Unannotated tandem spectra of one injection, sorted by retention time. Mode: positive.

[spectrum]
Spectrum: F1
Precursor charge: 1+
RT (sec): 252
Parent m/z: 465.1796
mz         RA
331.0860   38
377.0331   27
387.1136   641
409.0301   553
433.0815   1000

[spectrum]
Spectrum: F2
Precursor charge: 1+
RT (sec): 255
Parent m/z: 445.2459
mz         RA
271.2357   603
281.1104   113
385.1184   190
387.2961   107
399.2712   135
409.2601   223
427.2970   1000
428.1586   216
429.0534   945
436.7731   166

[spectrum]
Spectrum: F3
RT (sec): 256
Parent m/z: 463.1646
mz         RA
147.1168   13
275.0082   143
351.0396   189
407.1023   1000
463.1648   330

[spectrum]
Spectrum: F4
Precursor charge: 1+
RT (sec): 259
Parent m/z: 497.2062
mz         RA
196.9339   121
401.1211   484
418.2754   41
419.1093   1000
440.0299   71
441.0349   80
447.0553   244
465.0849   583
466.0489   23
479.0672   249

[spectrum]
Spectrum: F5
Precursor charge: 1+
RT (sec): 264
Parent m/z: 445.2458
mz         RA
271.2561   431
297.2286   221
353.4123   163
372.2250   221
411.4325   235
417.1187   163
418.3051   168
427.3375   1000
429.0560   260
436.9629   212

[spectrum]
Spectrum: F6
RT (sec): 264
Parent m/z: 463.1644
mz         RA
147.1170   11
275.0081   118
351.0396   205
407.1023   1000
463.1648   252

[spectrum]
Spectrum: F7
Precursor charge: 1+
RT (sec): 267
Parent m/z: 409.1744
mz         RA
165.0615   26
245.1387   71
331.1547   694
352.0717   139
353.0778   142
373.3430   21
377.0651   1000
390.4089   29
391.2123   134
392.2798   28

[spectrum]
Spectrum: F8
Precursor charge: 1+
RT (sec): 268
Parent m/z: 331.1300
mz         RA
83.0321    79
101.0105   41
174.9639   674
180.9631   73
226.9978   78
231.0268   427
275.0308   1000
275.8539   14
301.1541   22
313.0804   41

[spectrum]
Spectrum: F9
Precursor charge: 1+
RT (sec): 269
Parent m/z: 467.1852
mz         RA
333.2439   35
387.1995   105
388.1960   373
389.1742   629
409.1417   102
410.1289   191
411.1290   254
433.1488   84
434.1627   638
435.1353   1000

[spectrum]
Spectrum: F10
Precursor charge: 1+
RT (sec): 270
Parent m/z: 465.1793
mz         RA
331.0808   45
377.1512   29
387.1262   655
409.0352   304
433.0857   1000

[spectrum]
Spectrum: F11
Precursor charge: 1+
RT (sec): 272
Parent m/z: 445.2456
mz         RA
198.8925   230
234.9133   174
284.9101   154
297.1985   469
301.1722   325
322.1815   191
399.2163   338
409.2694   346
427.3624   1000
429.0706   629

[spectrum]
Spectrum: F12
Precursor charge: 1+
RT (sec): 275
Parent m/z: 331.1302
mz         RA
83.0124    116
101.0229   43
174.9897   662
181.0725   67
227.1370   89
231.0610   414
275.0508   1000
275.8898   19
301.1632   26
313.2708   26

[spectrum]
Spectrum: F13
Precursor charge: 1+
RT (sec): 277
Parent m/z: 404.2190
mz         RA
101.0342   323
119.1070   309
123.0050   309
155.8065   360
164.9299   1000
183.2072   328
331.1182   981
346.3430   309
349.0607   906
387.8667   340

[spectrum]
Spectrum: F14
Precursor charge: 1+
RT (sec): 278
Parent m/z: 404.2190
mz         RA
96.9829    103
222.8536   121
227.1279   167
347.2561   131
349.1248   120
369.1336   170
377.8388   132
385.4233   111
387.2338   1000
395.6596   156

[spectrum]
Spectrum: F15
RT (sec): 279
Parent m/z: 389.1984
mz         RA
175.0150   27
176.0188   22
177.0198   19
232.0813   22
233.0832   23
277.0726   39
331.1297   34
332.1339   307
333.1360   1000
389.1988   313

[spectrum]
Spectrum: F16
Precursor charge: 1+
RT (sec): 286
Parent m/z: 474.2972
mz         RA
329.1111   175
376.9246   247
387.3267   500
389.0431   132
431.8911   142
438.3982   259
439.3298   283
455.4386   221
456.3556   596
457.2553   1000

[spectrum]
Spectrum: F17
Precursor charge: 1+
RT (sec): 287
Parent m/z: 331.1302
mz         RA
82.9780    73
101.0468   47
174.9402   540
227.0131   55
230.9886   464
274.9919   1000
285.1022   51
299.2048   42
303.2251   37
313.2760   188

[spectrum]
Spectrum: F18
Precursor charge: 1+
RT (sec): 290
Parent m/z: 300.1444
mz         RA
90.0872    256
164.9204   301
168.1242   292
170.1296   233
176.0697   263
240.1460   263
252.2191   264
258.0772   199
282.1879   802
283.1334   1000

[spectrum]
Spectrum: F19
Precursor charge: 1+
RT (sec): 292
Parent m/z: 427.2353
mz         RA
129.0137   288
269.2299   1000
287.2253   128
315.1454   142
328.9887   469
343.1083   171
367.0843   92
391.3609   334
409.3176   611
410.3293   193

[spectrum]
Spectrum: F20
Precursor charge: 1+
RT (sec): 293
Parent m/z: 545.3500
mz         RA
393.1672   247
423.2735   254
447.0897   228
449.2213   174
450.1951   412
485.0209   905
487.1404   217
489.1415   261
527.2220   1000
528.1760   344

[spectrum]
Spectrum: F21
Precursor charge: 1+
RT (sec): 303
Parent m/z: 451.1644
mz         RA
331.1409   57
339.1290   16
369.2278   10
377.1063   28
387.1646   689
394.2042   45
395.1165   1000
433.1214   617

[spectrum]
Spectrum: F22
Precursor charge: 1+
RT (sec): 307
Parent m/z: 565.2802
mz         RA
185.8662   59
271.2827   69
284.0700   59
387.1941   99
395.1024   198
433.1543   109
451.1644   1000
509.2209   230
554.2679   65
565.2729   98

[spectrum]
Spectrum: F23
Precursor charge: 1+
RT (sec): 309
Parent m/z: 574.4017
mz         RA
101.0945   396
114.1410   355
221.0187   370
243.2768   420
493.7455   1000
497.7511   403
537.4421   422
560.8289   399

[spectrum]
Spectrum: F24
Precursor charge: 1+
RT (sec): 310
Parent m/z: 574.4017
mz         RA
453.1951   228
476.1889   401
487.3255   681
488.4760   356
515.1864   282
516.4798   285
539.4337   341
556.4377   1000
557.3864   785
565.3875   861

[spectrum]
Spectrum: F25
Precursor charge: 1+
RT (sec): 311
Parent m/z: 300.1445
mz         RA
90.0180    283
181.0965   167
197.1181   259
212.2234   151
221.9639   150
240.9897   186
244.2820   180
264.1674   137
282.1482   1000
283.0369   956

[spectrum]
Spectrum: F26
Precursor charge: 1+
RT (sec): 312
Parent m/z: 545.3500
mz         RA
323.2954   161
450.2197   244
457.5528   246
476.3510   198
485.1812   679
487.1570   659
489.1880   677
502.1480   265
513.1934   200
527.4055   1000

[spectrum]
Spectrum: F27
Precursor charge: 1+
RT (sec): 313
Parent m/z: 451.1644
mz         RA
331.1730   29
377.1232   18
387.1898   360
395.1014   1000
433.1421   384

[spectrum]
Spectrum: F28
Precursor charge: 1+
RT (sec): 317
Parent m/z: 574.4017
mz         RA
132.9979   657
205.9219   741
276.3355   678
308.8593   679
342.2069   698
376.1778   783
469.1609   786
476.3589   783
493.7403   1000

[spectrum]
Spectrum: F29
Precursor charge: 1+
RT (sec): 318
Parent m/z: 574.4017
mz         RA
459.3092   290
476.1593   256
487.2945   680
488.3899   377
511.3556   293
513.7839   487
539.2333   281
555.4314   695
556.3245   1000
557.2165   902

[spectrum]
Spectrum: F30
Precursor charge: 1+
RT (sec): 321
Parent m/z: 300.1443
mz         RA
105.9463   105
168.0521   114
195.0287   59
200.2493   100
240.1373   93
243.1817   91
252.2003   71
265.1947   140
282.1479   443
283.1928   1000

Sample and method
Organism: Homo sapiens
Acquired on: LTQ Velos ETD
This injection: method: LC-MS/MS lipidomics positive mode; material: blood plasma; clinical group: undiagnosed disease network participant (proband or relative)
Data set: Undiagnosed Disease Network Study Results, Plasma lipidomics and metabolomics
